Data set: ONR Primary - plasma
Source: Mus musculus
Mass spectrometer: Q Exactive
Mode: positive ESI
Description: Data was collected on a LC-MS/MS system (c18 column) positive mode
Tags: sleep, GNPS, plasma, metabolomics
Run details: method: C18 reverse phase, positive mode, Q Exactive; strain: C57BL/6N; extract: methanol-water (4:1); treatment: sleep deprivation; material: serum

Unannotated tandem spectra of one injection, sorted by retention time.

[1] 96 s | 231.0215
72.9374; 15 / 81.0336; 19 / 84.9598; 5 / 90.9476; 5 / 105.0335; 100 / 113.9638; 11 / 134.0600; 13 / 182.9736; 29 / 200.9839; 6 / 209.9846; 37 / 227.9959; 21

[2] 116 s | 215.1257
84.9602; 4 / 92.9008; 9 / 131.9295; 7 / 132.9324; 6 / 133.9266; 37 / 141.0005; 21 / 149.9403; 15 / 150.9414; 13 / 151.9373; 68 / 158.0264; 10 / 172.9539; 4 / 174.9530; 24 / 192.9491; 5 / 215.1261; 100

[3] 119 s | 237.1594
56.9653; 15 / 113.9638; 15 / 134.9040; 18 / 136.9214; 22 / 154.9312; 48 / 154.9421; 16 / 160.0283; 15 / 172.9414; 100 / 190.9522; 45 / 195.9570; 58 / 213.9687; 31 / 214.9147; 14 / 218.9753; 17 / 237.1597; 60

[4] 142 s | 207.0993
84.9598; 100 / 102.9703; 10 / 125.9863; 28 / 143.9969; 27 / 167.0128; 7 / 190.0318; 5 / 207.0993; 13

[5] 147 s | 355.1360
69.0338; 2 / 121.8750; 2 / 190.1223; 10 / 196.1954; 2 / 208.1337; 3 / 218.8682; 3 / 308.9002; 3 / 328.3207; 2 / 355.1364; 100

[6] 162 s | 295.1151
84.9596; 6 / 213.0431; 38 / 231.0314; 6 / 231.0541; 100 / 249.0646; 33 / 254.0694; 13 / 276.1598; 4 / 295.1157; 96

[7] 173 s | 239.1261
120.0808; 57 / 121.0842; 13 / 136.9041; 9 / 178.1229; 19 / 188.1069; 9 / 192.1020; 13 / 206.1176; 100 / 207.1207; 26 / 216.9154; 5 / 221.1164; 9 / 239.1252; 43

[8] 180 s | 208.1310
84.9598; 100 / 102.9702; 11 / 125.9862; 26 / 143.9968; 23 / 167.0128; 8 / 208.1309; 11

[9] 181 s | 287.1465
131.0385; 9 / 149.0482; 12 / 175.0641; 31 / 193.0746; 15 / 201.0797; 8 / 215.1253; 26 / 219.0904; 72 / 237.1006; 8 / 240.9095; 6 / 242.1064; 7 / 247.0852; 80 / 287.1461; 100

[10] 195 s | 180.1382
56.9653; 100 / 97.9914; 50 / 116.0019; 15 / 116.9722; 4 / 139.0178; 6 / 180.1380; 10

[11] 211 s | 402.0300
299.0598; 18 / 317.0692; 6 / 361.0040; 29 / 379.0162; 100 / 380.0213; 4 / 397.0264; 4 / 402.0302; 30

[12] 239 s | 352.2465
92.0435; 2 / 118.0218; 2 / 131.1739; 2 / 200.8178; 2 / 334.2397; 3 / 352.2484; 100

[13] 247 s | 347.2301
81.0701; 5 / 85.0287; 3 / 95.0856; 6 / 136.0623; 4 / 202.2170; 4 / 215.1186; 13 / 277.0989; 4 / 295.9437; 4 / 311.1477; 6 / 347.2310; 100

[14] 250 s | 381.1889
65.9321; 1 / 72.0719; 1 / 153.8814; 1 / 184.8260; 1 / 262.1437; 2 / 330.2063; 6 / 331.2052; 2 / 362.2328; 26 / 363.2332; 10 / 381.1873; 100

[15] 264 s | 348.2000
58.0656; 40 / 68.9910; 47 / 97.1014; 54 / 129.9798; 53 / 136.0627; 59 / 203.1281; 100 / 285.1013; 69 / 307.0450; 72 / 316.2256; 80 / 320.0948; 54

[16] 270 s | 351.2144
85.0782; 3 / 118.9282; 3 / 134.8436; 3 / 135.0643; 3 / 138.0219; 13 / 217.1409; 3 / 251.0947; 3 / 269.1068; 13 / 287.1161; 40 / 293.1695; 3 / 305.1258; 28 / 310.1334; 5 / 333.2032; 5 / 351.2148; 100

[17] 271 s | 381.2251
52.9195; 2 / 58.9978; 3 / 107.0796; 3 / 111.0901; 4 / 130.0849; 4 / 200.1098; 3 / 207.0133; 3 / 254.2189; 3 / 354.8147; 3 / 381.2260; 100

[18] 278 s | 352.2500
253.0872; 13 / 256.1683; 8 / 271.0984; 17 / 283.1227; 9 / 284.1534; 38 / 302.1646; 14 / 311.1184; 12 / 320.2224; 36 / 334.2350; 9 / 335.2327; 11 / 335.2692; 49 / 352.2514; 100

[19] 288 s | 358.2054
56.9652; 6 / 317.1785; 85 / 318.1816; 5 / 335.1892; 100 / 336.1915; 10 / 349.2066; 5 / 353.2014; 9 / 358.2050; 38

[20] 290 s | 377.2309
67.0362; 5 / 167.1522; 5 / 263.1673; 6 / 317.1788; 12 / 318.1818; 9 / 335.1889; 34 / 336.1922; 14 / 347.4285; 6 / 358.2053; 8 / 359.2125; 7 / 377.2341; 100

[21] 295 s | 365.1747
126.0527; 19 / 227.0948; 4 / 240.2320; 11 / 245.1065; 8 / 262.2136; 12 / 265.1103; 11 / 283.1213; 37 / 301.1319; 100 / 302.1349; 9 / 306.1374; 5 / 307.2712; 17 / 319.1428; 93 / 324.1482; 28 / 342.1599; 17

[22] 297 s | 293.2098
67.0545; 11 / 81.0701; 20 / 93.0698; 10 / 95.0491; 11 / 95.0855; 16 / 105.0699; 21 / 107.0853; 10 / 109.0648; 10 / 109.1012; 11 / 123.0807; 10 / 133.1012; 10 / 275.2007; 22 / 276.2326; 11 / 293.2089; 100

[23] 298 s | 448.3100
119.0857; 4 / 124.1599; 3 / 302.2475; 61 / 303.2498; 3 / 353.2488; 3 / 368.4485; 4 / 370.1917; 5 / 448.3063; 100

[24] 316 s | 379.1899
82.0653; 10 / 262.2528; 49 / 263.2565; 16 / 279.1278; 13 / 297.1367; 37 / 315.1473; 100 / 333.1582; 94 / 338.1649; 24 / 356.1746; 16

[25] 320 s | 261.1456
57.0703; 3 / 79.0541; 3 / 81.0702; 5 / 83.0857; 3 / 93.0698; 4 / 95.0856; 4 / 105.0701; 3 / 147.1167; 4 / 149.1324; 3 / 197.0482; 5 / 215.0582; 3 / 243.1739; 3 / 243.2114; 5 / 261.1479; 100

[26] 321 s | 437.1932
81.0702; 1 / 95.0855; 1 / 201.1640; 1 / 386.2690; 4 / 387.2727; 1 / 418.2948; 16 / 419.2991; 9 / 437.1935; 100

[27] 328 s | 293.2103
67.0545; 13 / 81.0700; 27 / 83.0855; 12 / 93.0700; 16 / 95.0492; 18 / 95.0856; 33 / 107.0859; 15 / 109.1011; 17 / 121.1012; 18 / 125.0600; 15 / 133.1009; 15 / 251.2003; 24 / 275.2009; 35 / 293.2086; 100

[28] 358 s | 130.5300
77.9989; 27 / 87.0041; 100 / 88.0043; 10 / 94.0119; 7 / 96.0093; 4 / 110.0200; 19 / 113.9637; 33

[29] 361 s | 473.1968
136.9308; 18 / 154.9415; 23 / 172.9521; 18 / 192.9570; 4 / 195.9680; 3 / 210.9680; 28 / 228.9779; 17 / 319.1935; 23 / 337.2052; 16 / 360.2195; 4 / 399.1616; 4 / 455.1870; 44 / 456.1922; 4 / 473.1974; 100

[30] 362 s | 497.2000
136.9310; 16 / 154.9416; 23 / 172.9527; 23 / 184.0736; 13 / 192.9574; 8 / 210.9679; 32 / 228.9782; 20 / 343.1947; 73 / 455.1867; 8 / 473.1976; 16 / 474.2032; 11 / 479.1873; 100 / 480.1907; 10 / 497.1987; 25

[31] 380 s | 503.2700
467.2975; 100 / 468.3001; 12 / 503.2760; 14

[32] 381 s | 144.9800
62.9294; 20 / 103.9555; 14 / 121.9661; 100 / 122.0191; 5 / 144.9821; 19

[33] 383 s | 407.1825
81.0700; 4 / 109.1008; 4 / 121.1015; 4 / 323.1296; 11 / 325.1452; 73 / 343.1567; 83 / 357.1747; 3 / 366.1734; 42 / 384.1605; 18 / 407.1826; 100

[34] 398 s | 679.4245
341.1789; 100 / 342.1822; 9 / 359.1895; 67 / 360.1927; 7 / 377.2000; 6 / 382.2054; 23 / 400.2162; 8

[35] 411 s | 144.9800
62.9295; 22 / 103.9556; 15 / 121.9662; 100 / 144.9822; 17

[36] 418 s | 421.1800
321.2096; 55 / 339.2205; 100 / 357.2317; 67 / 362.2361; 18 / 375.2409; 8 / 380.2476; 36 / 385.2028; 6 / 403.1698; 8 / 421.1801; 8

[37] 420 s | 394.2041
349.1458; 7 / 351.1629; 19 / 353.1772; 100 / 354.1805; 14 / 369.1728; 7 / 371.1884; 96 / 372.1927; 4 / 394.2049; 61

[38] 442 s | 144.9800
62.9295; 22 / 103.9557; 18 / 121.9662; 100 / 144.9823; 15

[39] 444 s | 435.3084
72.9375; 6 / 309.1869; 6 / 351.1629; 18 / 353.1772; 100 / 354.1801; 10 / 369.1725; 8 / 371.1884; 48 / 372.1925; 6 / 394.2045; 46 / 395.1628; 5 / 395.2084; 7 / 412.1909; 17 / 435.3046; 10

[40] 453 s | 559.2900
59.0497; 7 / 69.9626; 5 / 80.9485; 7 / 81.0701; 6 / 147.0030; 5 / 187.0778; 5 / 245.8503; 5 / 294.7031; 5 / 295.7525; 6 / 343.0183; 5 / 523.4961; 6 / 551.8250; 6 / 559.2888; 100

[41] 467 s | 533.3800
339.2509; 100 / 340.2547; 12 / 367.1953; 4 / 533.3826; 27

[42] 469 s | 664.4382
59.0497; 5 / 72.9375; 9 / 354.2109; 13 / 360.2317; 4 / 382.1674; 8 / 383.1671; 100 / 383.2151; 5 / 384.1689; 13

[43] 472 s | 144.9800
62.9295; 22 / 103.9557; 20 / 121.9662; 100 / 144.9822; 14

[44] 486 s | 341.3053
55.0548; 8 / 57.0341; 19 / 57.0704; 61 / 67.0546; 12 / 69.0703; 14 / 71.0859; 51 / 81.0701; 22 / 83.0857; 17 / 85.1014; 34 / 95.0857; 38 / 97.1012; 17 / 109.1012; 19 / 123.1167; 12 / 341.3079; 100

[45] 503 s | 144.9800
62.9295; 22 / 103.9556; 22 / 121.9662; 100 / 144.9822; 14

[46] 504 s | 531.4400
55.0548; 18 / 57.0705; 18 / 69.0703; 20 / 81.0702; 56 / 83.0859; 26 / 93.0700; 26 / 95.0856; 48 / 107.0856; 30 / 109.1014; 27 / 119.0857; 100 / 121.1010; 22 / 133.1013; 19 / 135.1170; 23 / 531.4460; 74

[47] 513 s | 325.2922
75.0264; 71 / 93.0367; 100 / 95.0855; 4 / 107.0524; 9 / 116.0527; 43 / 116.9718; 4 / 233.9002; 10 / 261.8950; 11 / 284.2944; 15 / 284.9103; 5 / 325.2922; 45

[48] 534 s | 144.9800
62.9295; 24 / 103.9557; 25 / 121.9662; 100 / 144.9822; 14

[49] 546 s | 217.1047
80.9481; 5 / 133.9297; 7 / 134.0713; 1 / 135.9262; 25 / 151.9394; 9 / 152.9394; 3 / 153.9369; 32 / 171.9475; 2 / 174.9553; 5 / 175.0983; 5 / 176.0814; 2 / 176.1181; 1 / 176.9530; 15 / 217.1048; 100

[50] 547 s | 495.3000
81.0704; 8 / 104.1070; 8 / 220.7545; 10 / 222.0475; 9 / 275.0133; 8 / 331.9786; 9 / 346.2764; 8 / 495.2965; 100

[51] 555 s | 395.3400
55.0029; 38 / 57.0704; 52 / 67.0548; 48 / 81.0701; 81 / 83.0860; 66 / 95.0853; 91 / 97.1013; 53 / 109.1014; 100 / 185.8298; 42 / 191.1782; 41

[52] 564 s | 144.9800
62.9295; 24 / 103.9556; 23 / 121.9662; 100 / 144.9823; 14

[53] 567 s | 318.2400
58.0659; 5 / 91.0544; 41 / 186.7971; 6 / 226.2168; 28 / 318.2404; 100

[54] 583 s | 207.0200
115.9642; 100 / 116.9725; 4 / 133.9747; 21 / 156.9908; 22 / 165.9909; 7 / 184.0017; 9 / 207.0177; 6

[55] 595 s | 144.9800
62.9295; 21 / 103.9556; 18 / 121.9661; 100 / 144.9821; 17

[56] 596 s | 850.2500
59.0494; 11 / 73.0472; 53 / 91.0574; 76 / 114.0735; 19 / 167.0556; 23 / 223.0640; 33 / 225.0434; 23 / 285.0091; 49 / 299.0617; 68 / 355.0693; 100 / 356.0718; 12 / 359.0280; 45 / 371.1011; 20 / 429.0900; 18

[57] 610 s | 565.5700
129.8621; 4 / 281.2956; 32 / 282.2785; 100 / 283.2842; 7 / 299.3057; 23 / 309.3255; 29 / 310.3101; 94 / 327.3371; 23 / 410.8216; 5 / 434.5196; 6 / 546.6306; 5

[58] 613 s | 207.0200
115.9641; 100 / 116.9726; 5 / 133.9747; 19 / 156.9907; 23 / 165.9909; 6 / 184.0014; 8 / 207.0175; 6

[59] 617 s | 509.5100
226.2155; 16 / 253.2651; 29 / 254.2477; 100 / 271.2747; 19 / 281.2943; 28 / 282.2784; 96 / 283.2826; 15 / 299.3061; 28 / 310.3097; 18 / 331.7966; 4 / 487.3804; 4 / 509.5027; 6

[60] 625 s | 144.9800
62.9295; 21 / 103.9555; 20 / 121.9661; 100 / 144.9821; 16

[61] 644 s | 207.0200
115.9641; 100 / 116.9724; 5 / 133.9746; 21 / 156.9907; 20 / 165.9910; 7 / 184.0014; 10 / 207.0177; 6

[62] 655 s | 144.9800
62.9295; 22 / 103.9556; 23 / 121.9661; 100 / 144.9821; 15

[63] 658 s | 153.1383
83.0479; 22 / 88.0043; 33 / 89.0020; 100 / 98.0073; 34 / 100.0146; 15 / 101.0111; 13 / 109.0150; 24 / 110.0127; 14 / 111.0203; 27 / 112.0179; 99 / 113.0166; 14 / 116.9721; 14 / 117.9595; 15 / 153.1386; 47

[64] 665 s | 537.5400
117.9594; 5 / 211.8462; 4 / 281.2943; 28 / 282.2787; 100 / 283.2822; 5 / 299.3057; 21 / 430.3577; 4

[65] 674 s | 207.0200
115.9641; 100 / 116.9725; 5 / 133.9747; 20 / 156.9907; 21 / 165.9911; 6 / 184.0016; 10 / 207.0176; 6

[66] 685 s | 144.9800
62.9294; 24 / 103.9556; 25 / 121.9661; 100 / 144.9821; 15

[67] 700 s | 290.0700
125.9977; 14 / 139.9226; 5 / 149.0142; 4 / 150.9928; 5 / 163.0182; 13 / 166.9698; 13 / 222.0010; 12 / 244.9046; 7 / 265.0439; 25 / 267.0585; 100

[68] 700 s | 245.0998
59.9309; 5 / 107.0601; 4 / 116.9517; 49 / 134.9621; 21 / 162.0661; 4 / 162.9442; 5 / 163.0973; 8 / 169.1779; 4 / 180.9554; 69 / 202.0963; 5 / 203.0924; 7 / 203.1286; 6 / 203.9709; 45 / 245.1001; 100

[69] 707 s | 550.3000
82.9452; 4 / 90.9767; 100 / 158.9643; 48 / 226.9520; 40
